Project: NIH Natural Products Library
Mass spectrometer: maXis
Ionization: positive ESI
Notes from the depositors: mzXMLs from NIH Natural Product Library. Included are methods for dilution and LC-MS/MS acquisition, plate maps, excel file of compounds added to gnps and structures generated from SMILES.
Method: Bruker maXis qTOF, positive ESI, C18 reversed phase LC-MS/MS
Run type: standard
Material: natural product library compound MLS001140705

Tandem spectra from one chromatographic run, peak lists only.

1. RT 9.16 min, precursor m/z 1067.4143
553.3717 , 100; 537.4047 , 51; 554.3719 , 44; 551.4075 , 37; 538.3986 , 26; 555.3651 , 16; 444.0092 , 11; 552.4081 , 11; 556.3742 , 11; 503.7784 , 10

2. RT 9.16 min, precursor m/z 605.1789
537.3926 , 100; 538.3973 , 43; 226.9485 , 15; 565.1026 , 14; 539.3933 , 14; 540.3967 , 13; 129.9901 , 12; 603.4132 , 11; 134.9958 , 11; 285.0027 , 10

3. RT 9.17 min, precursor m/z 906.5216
226.9525 , 100; 362.9249 , 43; 430.9179 , 37; 158.9630 , 33; 363.9200 , 19; 498.8880 , 17; 538.3959 , 17; 149.0446 , 17; 431.9512 , 17; 568.1076 , 16

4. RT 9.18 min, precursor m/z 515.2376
143.0169 , 100; 115.0205 , 50; 133.0326 , 36; 415.2997 , 25; 128.9530 , 23; 144.0238 , 23; 119.0179 , 20; 117.0182 , 18; 111.8763 , 17; 401.2412 , 14

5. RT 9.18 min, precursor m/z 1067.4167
553.3679 , 100; 554.3727 , 50; 537.3958 , 44; 551.4049 , 18; 555.3594 , 13; 556.3715 , 10; 226.9552 , 10; 552.4100 , 9; 555.1880 , 9; 272.9855 , 8

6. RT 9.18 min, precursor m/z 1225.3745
577.3340 , 100; 579.3344 , 60; 578.3371 , 48; 709.3787 , 26; 580.3370 , 20; 711.3760 , 13; 411.1443 , 12; 710.3760 , 11; 712.3712 , 11; 410.1504 , 10

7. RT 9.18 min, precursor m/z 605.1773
537.3920 , 100; 538.3906 , 71; 539.3943 , 34; 401.9232 , 16; 602.3309 , 16; 165.9608 , 15; 316.3166 , 14; 363.0620 , 13; 282.2939 , 13; 602.5703 , 13

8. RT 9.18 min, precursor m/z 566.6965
158.9643 , 100; 226.9511 , 78; 564.3849 , 44; 542.9323 , 29; 311.2996 , 26; 563.5573 , 26; 161.0114 , 25; 255.2308 , 25; 162.9440 , 22; 563.3651 , 22

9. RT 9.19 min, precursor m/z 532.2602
115.0224 , 100; 513.2791 , 79; 174.9481 , 70; 105.0005 , 69; 199.1279 , 69; 226.9573 , 69; 530.6207 , 69; 496.3275 , 67; 266.8708 , 62; 174.0805 , 58

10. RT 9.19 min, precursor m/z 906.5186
226.9516 , 100; 430.9073 , 30; 362.9344 , 28; 227.9585 , 18; 114.0317 , 16; 185.8887 , 16; 465.2252 , 16; 838.4700 , 16; 143.0200 , 16; 197.9809 , 15

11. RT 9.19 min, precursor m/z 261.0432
230.0983 , 100; 248.1362 , 88; 250.8838 , 71; 229.0911 , 68; 243.0988 , 64; 205.8711 , 62; 233.1121 , 61; 191.8899 , 52; 177.1505 , 41; 230.1285 , 26

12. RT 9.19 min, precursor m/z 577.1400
409.1426 , 100; 240.9561 , 98; 242.9568 , 80; 186.9458 , 41; 222.9394 , 41; 557.2955 , 39; 470.8226 , 38; 158.9622 , 35; 260.8866 , 34; 137.0615 , 31

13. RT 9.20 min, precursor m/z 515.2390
143.0176 , 100; 133.0334 , 29; 115.0197 , 27; 104.9980 , 18; 301.2265 , 16; 147.0681 , 16; 144.0140 , 15; 106.9981 , 15; 169.1991 , 15; 116.0274 , 14

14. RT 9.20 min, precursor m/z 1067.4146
553.3660 , 100; 554.3685 , 51; 555.3738 , 34; 556.3737 , 14; 313.1713 , 11; 551.4118 , 10; 538.3890 , 10; 552.4150 , 9; 537.3898 , 8; 248.1295 , 7

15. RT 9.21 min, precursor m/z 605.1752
537.3907 , 100; 538.4022 , 53; 265.9705 , 17; 539.3903 , 17; 540.3947 , 17; 268.8411 , 14; 329.2344 , 14; 129.9855 , 14; 334.8302 , 14; 529.6025 , 14

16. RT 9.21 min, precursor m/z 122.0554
107.0718 , 100; 106.0666 , 57; 95.2313 , 24; 107.3463 , 9

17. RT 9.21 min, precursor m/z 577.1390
240.9594 , 100; 168.9359 , 83; 558.3193 , 56; 227.9384 , 56; 558.0372 , 44; 116.1452 , 37; 158.9569 , 36; 373.1689 , 34; 575.2916 , 34; 157.8097 , 31

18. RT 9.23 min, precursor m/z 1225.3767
577.3322 , 100; 579.3326 , 63; 578.3370 , 47; 709.3828 , 32; 580.3354 , 21; 409.1448 , 17; 710.3820 , 17; 712.3820 , 10; 240.9516 , 10; 711.3758 , 10

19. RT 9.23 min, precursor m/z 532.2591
143.0140 , 100; 133.0325 , 92; 105.0004 , 62; 430.7641 , 60; 529.4123 , 57; 116.0253 , 56; 119.0200 , 56; 115.0177 , 55; 124.1173 , 49; 142.9651 , 49

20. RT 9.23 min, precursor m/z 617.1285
242.9572 , 100; 240.9562 , 89; 409.1394 , 85; 410.1454 , 58; 238.9705 , 52; 579.3457 , 51; 594.3513 , 51; 329.0967 , 49; 217.0296 , 44; 577.3307 , 44

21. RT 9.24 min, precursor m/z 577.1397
240.9587 , 100; 551.3021 , 53; 575.3786 , 52; 244.9204 , 44; 129.9856 , 43; 158.9709 , 43; 575.4076 , 43; 184.8860 , 42; 196.9375 , 42; 384.3632 , 41

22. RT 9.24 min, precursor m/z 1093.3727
579.3285 , 100; 577.3311 , 95; 242.9550 , 35; 409.1523 , 33; 411.1458 , 32; 578.3318 , 26; 580.3322 , 21; 242.9279 , 18; 410.1353 , 14; 186.9484 , 11

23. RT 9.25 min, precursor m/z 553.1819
550.6192 , 100; 551.6316 , 91; 528.6281 , 86; 236.9136 , 55; 184.8968 , 54; 223.9926 , 52; 529.2964 , 52; 551.3817 , 51; 102.0882 , 44; 524.2260 , 43

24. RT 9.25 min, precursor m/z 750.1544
709.3762 , 100; 710.3823 , 45; 711.3727 , 29; 712.3791 , 13; 693.3545 , 11; 631.4223 , 11; 695.3605 , 10; 694.3452 , 9; 487.1902 , 7; 537.3893 , 7

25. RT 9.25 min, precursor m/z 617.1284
240.9557 , 100; 411.1384 , 63; 409.1504 , 61; 331.1016 , 51; 577.3365 , 50; 219.0031 , 47; 218.9699 , 43; 578.3318 , 43; 220.9817 , 42; 139.0116 , 39

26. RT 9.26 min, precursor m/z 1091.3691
577.3347 , 100; 578.3401 , 47; 409.1420 , 43; 579.3293 , 41; 226.9512 , 16; 580.3296 , 13; 435.9182 , 13; 222.9334 , 11; 240.9600 , 11; 450.1821 , 11

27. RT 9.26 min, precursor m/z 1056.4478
537.3936 , 100; 538.3968 , 87; 539.3953 , 42; 540.3942 , 13

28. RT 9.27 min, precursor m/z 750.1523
709.3793 , 100; 711.3802 , 66; 710.3782 , 43; 712.3736 , 24; 693.3573 , 19; 694.3597 , 19; 537.3883 , 11; 654.3267 , 9; 695.3419 , 9; 487.1862 , 9

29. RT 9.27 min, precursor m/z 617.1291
578.3495 , 100; 186.9510 , 93; 240.9544 , 85; 409.1453 , 78; 242.9533 , 77; 329.0901 , 76; 577.3397 , 75; 614.0264 , 52; 136.9868 , 49; 170.9303 , 49

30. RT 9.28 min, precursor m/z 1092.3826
577.3348 , 100; 409.1454 , 76; 579.3397 , 62; 581.3314 , 42; 240.9447 , 37; 264.9135 , 30; 580.3304 , 28; 578.3490 , 28; 308.8810 , 27; 242.8472 , 26
